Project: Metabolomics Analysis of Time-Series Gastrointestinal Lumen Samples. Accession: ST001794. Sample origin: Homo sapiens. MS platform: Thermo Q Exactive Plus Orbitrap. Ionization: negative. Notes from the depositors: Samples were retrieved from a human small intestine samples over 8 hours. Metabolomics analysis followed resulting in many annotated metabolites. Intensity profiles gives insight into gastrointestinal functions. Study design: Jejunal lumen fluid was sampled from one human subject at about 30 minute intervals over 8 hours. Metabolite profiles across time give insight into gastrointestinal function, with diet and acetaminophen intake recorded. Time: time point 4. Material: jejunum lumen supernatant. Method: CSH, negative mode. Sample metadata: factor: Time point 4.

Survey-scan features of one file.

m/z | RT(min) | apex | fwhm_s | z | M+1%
577.3569 | 1.88 | 1.1e5 | 2 | - | -
246.9799 | 1.88 | 9.4e4 | 5 | - | -
370.8668 | 1.88 | 8.9e4 | 4 | - | -
143.0234 | 1.88 | 8.2e4 | 2 | - | -
418.9118 | 1.88 | 7.4e4 | 4 | - | -
202.9858 | 1.88 | 1.7e5 | 3 | - | -
553.3125 | 1.88 | 1.0e5 | 2 | - | -
358.9447 | 1.88 | 9.9e4 | 5 | - | -
434.8594 | 1.88 | 9.7e4 | 2 | - | -
474.8520 | 1.88 | 8.6e4 | 3 | - | -
496.8885 | 1.88 | 8.2e4 | 1 | - | -
118.9678 | 1.88 | 8.1e4 | 3 | - | -
139.0053 | 1.89 | 2.7e5 | 4 | - | -
374.8930 | 1.89 | 1.8e5 | 5 | - | -
396.9289 | 1.89 | 1.4e5 | 5 | - | -
223.0188 | 1.89 | 9.0e4 | 5 | - | -
173.9559 | 1.89 | 3.9e5 | 6 | - | -
393.2935 | 1.89 | 1.1e5 | 2 | - | -
336.9081 | 1.89 | 8.6e4 | 4 | - | -
201.0239 | 1.89 | 6.8e4 | 5 | - | -
414.8855 | 1.90 | 1.4e5 | 4 | - | -
445.2192 | 1.90 | 9.2e4 | 5 | - | -
236.9701 | 1.90 | 8.4e4 | 4 | - | -
137.0257 | 1.91 | 3.2e5 | 3 | - | -
393.2826 | 1.91 | 1.2e5 | 2 | - | -
135.0342 | 1.92 | 2.7e5 | 9 | - | -
423.2176 | 1.92 | 2.1e5 | 4 | - | -
315.2080 | 1.92 | 4.4e5 | 2 | - | -
464.2816 | 1.92 | 3.9e5 | 3 | - | -
339.1870 | 1.92 | 2.9e5 | 2 | - | -
429.2211 | 1.92 | 1.6e5 | 4 | - | -
176.9476 | 1.93 | 5.3e5 | 8 | - | -
612.5080 | 1.93 | 4.8e5 | 3 | - | -
663.4553 | 1.94 | 4.7e5 | 2 | - | -
343.2444 | 1.94 | 4.2e5 | 2 | - | -
363.2138 | 1.94 | 4.0e5 | 3 | - | -
525.2398 | 1.94 | 1.1e5 | 2 | - | -
505.3732 | 1.94 | 9.6e4 | 3 | - | -
345.2399 | 1.94 | 3.1e5 | 3 | - | -
378.2742 | 1.94 | 1.4e5 | 4 | - | -
437.2202 | 1.95 | 2.6e5 | 2 | - | -
114.9346 | 1.97 | 1.4e5 | 9 | - | -
116.9706 | 1.98 | 1.9e5 | 2 | - | -
213.0197 | 1.98 | 1.6e5 | 15 | - | -
194.9046 | 1.99 | 1.1e5 | 3 | - | -
299.0049 | 1.99 | 1.1e5 | 4 | - | -
364.8877 | 1.99 | 1.0e5 | 9 | - | -
126.9996 | 2.00 | 3.4e5 | 4 | - | -
300.9108 | 2.00 | 8.5e4 | 2 | - | -
268.9000 | 2.01 | 6.8e4 | 6 | - | -
582.3753 | 2.01 | 2.2e5 | 3 | - | -
411.2504 | 2.01 | 2.1e5 | 3 | 1 | 40
387.2059 | 2.01 | 9.7e4 | 2 | - | -
503.2120 | 2.01 | 8.4e4 | 2 | - | -
336.9087 | 2.02 | 1.0e5 | 2 | - | -
314.9264 | 2.02 | 2.8e5 | 14 | - | -
212.0993 | 2.04 | 1.9e5 | 4 | - | -
172.9605 | 2.04 | 5.8e4 | 5 | - | -
124.9666 | 2.04 | 1.9e5 | 17 | - | -
223.0268 | 2.04 | 1.1e5 | 2 | - | -
312.8969 | 2.04 | 8.3e4 | 8 | - | -
265.1467 | 2.04 | 7.7e4 | 2 | - | -
234.9195 | 2.05 | 3.1e5 | 23 | - | -
311.1674 | 2.05 | 1.7e5 | 15 | - | -
239.0584 | 2.05 | 1.6e5 | 2 | - | -
370.8672 | 2.05 | 9.1e4 | 11 | - | -
136.9350 | 2.05 | 9.0e4 | 1 | - | -
215.0810 | 2.05 | 8.8e4 | 2 | - | -
223.0189 | 2.06 | 1.3e5 | 8 | - | -
140.9815 | 2.06 | 1.1e5 | 2 | - | -
141.9808 | 2.06 | 9.9e4 | 4 | - | -
293.8900 | 2.06 | 8.9e4 | 3 | - | -
336.9627 | 2.07 | 1.0e5 | 8 | - | -
201.9481 | 2.07 | 7.2e4 | 15 | - | -
358.9446 | 2.07 | 1.1e5 | 4 | - | -
418.9115 | 2.07 | 1.1e5 | 5 | - | -
171.1012 | 2.07 | 8.8e4 | 6 | - | -
238.8691 | 2.07 | 8.4e4 | 2 | - | -
414.8858 | 2.08 | 1.4e5 | 11 | - | -
582.3757 | 2.08 | 1.0e5 | 3 | - | -
116.9328 | 2.09 | 1.0e5 | 2 | - | -
328.9831 | 2.09 | 7.3e4 | 10 | - | -
399.2735 | 2.10 | 4.0e5 | 3 | 1 | 23
118.9678 | 2.10 | 1.0e5 | 6 | - | -
246.9800 | 2.10 | 1.6e5 | 11 | - | -
434.8597 | 2.10 | 9.3e4 | 8 | - | -
212.9261 | 2.11 | 2.7e5 | 5 | - | -
382.9136 | 2.11 | 9.2e4 | 6 | - | -
374.8930 | 2.12 | 1.5e5 | 13 | - | -
316.9223 | 2.12 | 9.0e4 | 10 | - | -
227.2005 | 2.12 | 7.7e4 | 10 | - | -
301.2159 | 2.13 | 2.4e5 | 6 | - | -
116.9708 | 2.13 | 2.2e5 | 8 | - | -
396.9292 | 2.13 | 1.6e5 | 9 | - | -
437.2891 | 2.13 | 1.5e5 | 2 | - | -
276.9418 | 2.13 | 9.3e4 | 2 | - | -
440.9470 | 2.13 | 6.1e4 | 6 | - | -
287.9102 | 2.13 | 8.9e4 | 12 | - | -
181.0077 | 2.13 | 8.1e4 | 8 | - | -
434.9307 | 2.13 | 7.6e4 | 6 | - | -
286.9107 | 2.14 | 5.3e5 | 14 | - | -
118.0281 | 2.14 | 9.7e4 | 2 | - | -
211.9302 | 2.14 | 6.4e4 | 5 | - | -
310.9009 | 2.14 | 2.2e5 | 12 | - | -
137.0258 | 2.15 | 4.0e5 | 9 | - | -
218.0051 | 2.15 | 1.3e5 | 9 | - | -
173.9559 | 2.17 | 4.1e5 | 38 | - | -
202.9442 | 2.17 | 2.6e5 | 23 | - | -
445.2199 | 2.17 | 2.0e5 | 2 | - | -
481.2918 | 2.17 | 1.7e5 | 2 | - | -
297.9965 | 2.17 | 9.3e4 | 4 | - | -
368.2454 | 2.17 | 3.7e5 | 9 | - | -
419.2551 | 2.17 | 1.8e5 | 4 | - | -
220.0188 | 2.17 | 1.5e5 | 7 | - | -
393.2940 | 2.17 | 1.2e5 | 16 | - | -
519.2690 | 2.17 | 1.1e5 | 2 | - | -
433.3328 | 2.17 | 5.8e4 | 7 | - | -
137.0258 | 2.18 | 4.4e5 | 7 | - | -
232.9780 | 2.18 | 3.8e5 | 37 | - | -
508.3382 | 2.18 | 3.1e5 | 4 | 1 | 18
469.2638 | 2.18 | 2.1e5 | 12 | - | -
166.0313 | 2.18 | 2.0e5 | 23 | - | -
650.3627 | 2.18 | 1.9e5 | 3 | - | -
240.8692 | 2.18 | 1.4e5 | 6 | - | -
145.5938 | 2.18 | 1.3e5 | 3 | - | -
298.1288 | 2.18 | 1.3e5 | 8 | - | -
584.3551 | 2.18 | 1.1e5 | 3 | - | -
565.3600 | 2.18 | 1.1e5 | 2 | - | -
201.0240 | 2.18 | 9.4e4 | 20 | - | -
293.1744 | 2.19 | 3.2e5 | 6 | - | -
664.3781 | 2.19 | 3.2e5 | 4 | 1 | 33
155.9453 | 2.19 | 3.0e5 | 23 | 1 | 15
332.2693 | 2.19 | 1.9e5 | 5 | - | -
148.1114 | 2.19 | 1.5e5 | 4 | - | -
215.0811 | 2.19 | 1.1e5 | 2 | - | -
297.1516 | 2.19 | 9.3e4 | 4 | - | -
244.0633 | 2.20 | 2.9e5 | 36 | - | -
558.3309 | 2.20 | 2.1e5 | 4 | - | -
144.9728 | 2.20 | 1.7e5 | 3 | - | -
389.2447 | 2.20 | 2.5e5 | 3 | - | -
213.1329 | 2.20 | 1.4e5 | 23 | - | -
370.2424 | 2.20 | 1.4e5 | 2 | - | -
236.9701 | 2.20 | 9.6e4 | 10 | - | -
561.3775 | 2.21 | 3.1e5 | 3 | - | -
212.9262 | 2.21 | 2.6e5 | 5 | - | -
211.2259 | 2.21 | 2.3e5 | 5 | - | -
214.0647 | 2.21 | 1.5e5 | 4 | - | -
171.1374 | 2.21 | 1.3e5 | 3 | - | -
139.0053 | 2.22 | 4.1e5 | 7 | - | -
637.5208 | 2.22 | 2.2e5 | 3 | - | -
358.1497 | 2.22 | 1.8e5 | 17 | - | -
562.3100 | 2.22 | 1.5e5 | 2 | - | -
505.3731 | 2.22 | 1.4e5 | 8 | - | -
116.0237 | 2.22 | 1.2e5 | 5 | - | -
479.2118 | 2.23 | 5.4e5 | 3 | 1 | 33
363.2054 | 2.23 | 2.7e5 | 3 | - | -
406.3204 | 2.23 | 2.5e5 | 2 | - | -
373.2341 | 2.23 | 2.0e5 | 3 | - | -
405.2259 | 2.23 | 1.7e5 | 2 | - | -
178.9435 | 2.23 | 1.5e5 | 3 | - | -
293.2476 | 2.23 | 1.5e5 | 2 | - | -
389.2296 | 2.23 | 1.2e5 | 3 | - | -
394.2610 | 2.23 | 6.9e4 | 9 | - | -
341.2236 | 2.23 | 2.1e5 | 3 | - | -
199.1691 | 2.23 | 1.3e5 | 3 | - | -
409.2429 | 2.23 | 1.2e5 | 8 | - | -
141.0183 | 2.23 | 6.9e4 | 4 | - | -
143.0696 | 2.23 | 5.8e4 | 3 | - | -
212.0957 | 2.24 | 2.2e5 | 36 | - | -
135.0341 | 2.24 | 2.2e5 | 17 | - | -
226.0894 | 2.24 | 1.4e5 | 3 | - | -
142.0393 | 2.25 | 1.0e5 | 4 | - | -
496.8884 | 2.25 | 6.5e4 | 5 | - | -
213.0189 | 2.26 | 1.3e5 | 4 | - | -
414.8855 | 2.26 | 1.2e5 | 6 | - | -
284.2664 | 2.26 | 1.1e5 | 8 | - | -
276.9416 | 2.26 | 9.2e4 | 2 | - | -
312.8967 | 2.27 | 9.0e4 | 4 | - | -
370.8668 | 2.27 | 8.9e4 | 3 | - | -
233.9227 | 2.28 | 2.3e5 | 9 | - | -
254.9598 | 2.28 | 2.6e5 | 23 | - | -
213.0885 | 2.28 | 1.3e5 | 2 | - | -
215.0810 | 2.28 | 8.9e4 | 6 | - | -
201.9481 | 2.28 | 8.2e4 | 5 | - | -
292.8901 | 2.29 | 3.1e5 | 7 | - | -
287.9100 | 2.29 | 1.0e5 | 7 | - | -
382.9136 | 2.29 | 8.6e4 | 4 | - | -
419.3182 | 2.29 | 8.1e4 | 5 | - | -
215.0031 | 2.29 | 3.6e5 | 22 | - | -
396.9291 | 2.29 | 1.6e5 | 5 | - | -
197.0471 | 2.29 | 1.1e5 | 2 | - | -
418.9114 | 2.30 | 1.4e5 | 4 | - | -
336.9084 | 2.30 | 1.4e5 | 2 | - | -
364.8875 | 2.30 | 9.4e4 | 6 | - | -
434.8595 | 2.30 | 9.4e4 | 4 | - | -
474.8516 | 2.30 | 8.7e4 | 3 | - | -
268.9000 | 2.30 | 8.3e4 | 4 | - | -
194.9047 | 2.30 | 7.8e4 | 5 | - | -
212.0514 | 2.31 | 1.6e5 | 7 | - | -
212.0467 | 2.31 | 1.5e5 | 4 | - | -
